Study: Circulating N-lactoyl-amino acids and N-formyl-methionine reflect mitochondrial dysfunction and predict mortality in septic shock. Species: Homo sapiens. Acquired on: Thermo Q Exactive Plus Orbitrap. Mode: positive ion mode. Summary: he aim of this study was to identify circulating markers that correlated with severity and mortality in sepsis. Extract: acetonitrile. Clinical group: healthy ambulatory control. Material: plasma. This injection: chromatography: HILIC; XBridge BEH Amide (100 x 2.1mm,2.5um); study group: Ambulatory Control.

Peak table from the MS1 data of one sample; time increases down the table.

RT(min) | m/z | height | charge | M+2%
5.77 | 616.978 | 6.0e5 | - | -
5.77 | 776.027 | 6.0e5 | - | -
5.77 | 547.477 | 5.7e5 | - | -
5.77 | 587.957 | 5.4e5 | - | -
5.77 | 776.990 | 5.3e5 | - | -
5.77 | 90.977 | 5.2e5 | - | -
5.77 | 534.975 | 4.8e5 | 2 | -
5.77 | 535.497 | 4.7e5 | - | -
5.77 | 84.555 | 3.6e5 | - | -
5.77 | 882.954 | 3.2e5 | - | -
5.78 | 575.977 | 7.7e5 | - | -
5.78 | 628.958 | 6.8e5 | - | -
5.78 | 669.959 | 6.6e5 | - | -
5.78 | 763.021 | 6.3e5 | - | -
5.78 | 104.980 | 6.3e5 | - | -
5.78 | 104.986 | 6.1e5 | - | -
5.78 | 858.993 | 5.6e5 | - | -
5.78 | 268.949 | 5.4e5 | - | -
5.78 | 534.493 | 4.9e5 | - | -
5.78 | 588.479 | 4.4e5 | - | -
5.78 | 251.983 | 4.4e5 | - | -
5.78 | 799.988 | 4.0e5 | - | -
5.78 | 792.964 | 4.0e5 | - | -
5.80 | 269.018 | 1.1e6 | - | -
5.80 | 75.444 | 1.0e6 | - | -
5.80 | 744.478 | 9.3e5 | - | -
5.80 | 336.986 | 8.6e5 | - | -
5.80 | 896.003 | 8.1e5 | - | -
5.80 | 418.989 | 7.3e5 | - | -
5.80 | 710.961 | 6.7e5 | - | -
5.80 | 84.556 | 5.7e5 | - | -
5.80 | 739.982 | 4.5e5 | - | -
5.80 | 720.517 | 4.4e5 | - | -
5.80 | 896.503 | 4.0e5 | - | -
5.80 | 751.963 | 3.8e5 | - | -
5.80 | 517.935 | 3.4e5 | - | -
5.80 | 681.940 | 3.2e5 | - | -
5.80 | 87.218 | 2.9e5 | - | -
5.80 | 93.667 | 2.9e5 | - | -
5.80 | 244.954 | 2.8e5 | - | -
5.80 | 674.956 | 2.5e5 | - | -
5.80 | 518.014 | 2.5e5 | - | -
5.80 | 108.249 | 2.5e5 | - | -
5.80 | 87.749 | 2.2e5 | - | -
5.80 | 96.329 | 1.7e5 | - | -
5.80 | 940.997 | 1.7e5 | - | -
5.82 | 720.016 | 1.0e6 | - | -
5.82 | 105.028 | 8.0e5 | - | -
5.82 | 960.965 | 7.5e5 | - | -
5.82 | 802.019 | 6.3e5 | 2 | -
5.82 | 978.004 | 5.5e5 | - | -
5.82 | 908.483 | 5.2e5 | - | -
5.82 | 722.941 | 3.6e5 | - | -
5.82 | 932.445 | 3.2e5 | - | -
5.82 | 492.042 | 2.3e5 | - | -
5.82 | 104.920 | 1.8e5 | - | -
5.84 | 638.012 | 9.4e5 | 2 | -
5.84 | 919.963 | 9.3e5 | - | -
5.84 | 172.980 | 6.8e5 | - | -
5.84 | 662.976 | 5.7e5 | - | -
5.84 | 937.004 | 5.0e5 | - | -
5.84 | 704.980 | 4.3e5 | - | -
5.84 | 679.516 | 4.2e5 | - | -
5.84 | 884.021 | 4.0e5 | 2 | -
5.84 | 843.521 | 3.4e5 | - | -
5.84 | 786.986 | 3.3e5 | - | -
5.84 | 761.518 | 3.1e5 | - | -
5.86 | 907.983 | 1.1e6 | 1 | -
5.86 | 228.022 | 9.9e5 | - | -
5.86 | 785.479 | 8.4e5 | - | -
5.86 | 773.499 | 7.2e5 | - | -
5.86 | 269.022 | 5.4e5 | - | -
5.86 | 500.992 | 5.2e5 | - | -
5.86 | 989.985 | 5.0e5 | - | -
5.86 | 582.995 | 5.0e5 | - | -
5.86 | 268.851 | 5.0e5 | - | -
5.86 | 78.107 | 4.6e5 | - | -
5.86 | 949.485 | 4.1e5 | - | -
5.86 | 961.466 | 3.5e5 | - | -
5.86 | 973.446 | 2.4e5 | - | -
5.86 | 391.997 | 2.3e5 | - | -
5.86 | 623.954 | 2.2e5 | - | -
5.86 | 745.624 | 2.0e5 | - | -
5.88 | 229.155 | 1.1e6 | - | -
5.88 | 251.137 | 5.9e5 | - | -
5.88 | 555.000 | 2.7e5 | - | -
5.88 | 255.986 | 2.1e5 | - | -
5.88 | 528.492 | 2.0e5 | - | -
5.90 | 540.992 | 1.2e6 | - | -
5.90 | 605.101 | 1.1e6 | - | -
5.90 | 622.997 | 1.0e6 | - | -
5.90 | 523.098 | 1.0e6 | - | -
5.90 | 207.014 | 9.0e5 | - | -
5.90 | 789.023 | 8.8e5 | - | -
5.90 | 663.996 | 8.4e5 | 1 | -
5.90 | 652.015 | 8.2e5 | - | -
5.90 | 253.015 | 7.8e5 | - | -
5.90 | 459.031 | 7.6e5 | - | -
5.90 | 581.993 | 7.5e5 | - | -
5.90 | 745.999 | 6.8e5 | - | -
5.90 | 499.989 | 6.5e5 | - | -
5.90 | 634.975 | 5.8e5 | - | -
5.90 | 371.020 | 5.7e5 | - | -
5.90 | 734.018 | 5.4e5 | - | -
5.90 | 929.068 | 5.2e5 | - | -
5.90 | 593.974 | 5.0e5 | - | -
5.90 | 871.026 | 4.9e5 | - | -
5.90 | 775.020 | 4.9e5 | - | -
5.90 | 797.961 | 3.2e5 | - | -
5.90 | 730.980 | 3.2e5 | - | -
5.90 | 898.024 | 2.9e5 | - | -
5.90 | 798.979 | 2.7e5 | - | -
5.90 | 138.013 | 1.5e5 | - | -
5.92 | 529.011 | 1.2e6 | - | -
5.92 | 377.028 | 8.1e5 | - | -
5.92 | 105.005 | 6.1e5 | - | -
5.92 | 269.048 | 4.6e5 | - | -
5.92 | 716.978 | 4.3e5 | - | -
5.94 | 269.149 | 5.8e5 | - | -
5.94 | 446.050 | 5.3e5 | - | -
5.94 | 528.054 | 4.5e5 | - | -
5.94 | 110.071 | 4.4e5 | - | -
5.94 | 481.931 | 3.8e5 | - | -
5.94 | 104.985 | 3.3e5 | - | -
5.94 | 187.010 | 3.1e5 | - | -
5.96 | 364.047 | 9.1e5 | - | -
5.96 | 610.056 | 3.6e5 | - | -
5.98 | 282.044 | 1.1e6 | - | -
5.98 | 563.039 | 1.0e6 | - | -
5.98 | 396.023 | 1.0e6 | - | -
5.98 | 340.991 | 9.4e5 | - | -
5.98 | 478.026 | 9.3e5 | - | -
5.98 | 337.981 | 9.1e5 | - | -
5.98 | 481.036 | 8.9e5 | - | -
5.98 | 128.949 | 8.5e5 | - | -
5.98 | 422.994 | 6.6e5 | - | -
5.98 | 104.956 | 6.6e5 | - | -
5.98 | 257.009 | 6.3e5 | - | -
5.98 | 560.029 | 5.6e5 | - | -
5.98 | 419.984 | 5.4e5 | - | -
5.98 | 645.042 | 4.3e5 | - | -
5.98 | 504.998 | 4.0e5 | - | -
5.98 | 78.107 | 3.9e5 | - | -
5.98 | 187.024 | 3.2e5 | - | -
5.98 | 642.032 | 3.0e5 | - | -
5.98 | 187.012 | 3.0e5 | - | -
5.98 | 603.985 | 2.6e5 | - | -
5.98 | 304.026 | 2.2e5 | - | -
5.99 | 259.028 | 1.0e6 | - | -
5.99 | 133.061 | 9.8e5 | - | -
5.99 | 423.034 | 5.7e5 | - | -
5.99 | 253.999 | 5.6e5 | - | -
5.99 | 105.007 | 4.8e5 | - | -
5.99 | 587.040 | 4.6e5 | - | -
5.99 | 505.037 | 4.3e5 | - | -
5.99 | 587.001 | 3.8e5 | - | -
5.99 | 199.007 | 3.4e5 | - | -
5.99 | 269.052 | 3.1e5 | - | -
5.99 | 104.976 | 2.7e5 | - | -
5.99 | 705.957 | 1.8e5 | - | -
6.01 | 296.066 | 5.0e5 | - | -
6.01 | 332.106 | 3.3e5 | - | -
6.03 | 109.026 | 5.5e5 | - | -
6.03 | 414.109 | 4.8e5 | - | -
6.03 | 788.935 | 3.3e5 | - | -
6.03 | 129.002 | 3.2e5 | - | -
6.05 | 130.958 | 8.8e5 | - | -
6.05 | 728.915 | 5.5e5 | - | -
6.05 | 451.906 | 3.9e5 | - | -
6.05 | 481.429 | 3.8e5 | - | -
6.05 | 268.971 | 3.4e5 | - | -
6.05 | 105.007 | 3.4e5 | - | -
6.05 | 721.876 | 2.8e5 | - | -
6.05 | 128.970 | 2.2e5 | - | -
6.05 | 252.953 | 2.1e5 | - | -
6.05 | 169.980 | 1.8e5 | - | -
6.07 | 779.918 | 8.5e5 | - | -
6.07 | 697.915 | 7.8e5 | - | -
6.07 | 463.886 | 3.3e5 | - | -
6.07 | 296.918 | 3.1e5 | - | -
6.07 | 592.954 | 3.0e5 | - | -
6.07 | 510.937 | 2.5e5 | - | -
6.09 | 192.024 | 1.0e6 | - | -
6.09 | 586.891 | 1.0e6 | - | -
6.09 | 214.006 | 9.3e5 | - | -
6.09 | 542.069 | 7.1e5 | - | -
6.09 | 128.960 | 3.9e5 | - | -
6.09 | 336.052 | 3.9e5 | - | -
6.09 | 269.150 | 3.5e5 | - | -
6.09 | 402.024 | 3.1e5 | - | -
6.09 | 186.911 | 3.1e5 | - | -
6.09 | 481.916 | 3.0e5 | - | -
6.09 | 331.111 | 2.5e5 | - | -
6.09 | 938.863 | 2.5e5 | - | -
6.09 | 128.904 | 2.4e5 | - | -
6.09 | 598.872 | 2.4e5 | - | -
6.09 | 129.004 | 2.2e5 | - | -
6.09 | 128.962 | 2.0e5 | - | -
6.09 | 123.003 | 2.0e5 | - | -
6.09 | 897.864 | 1.9e5 | - | -
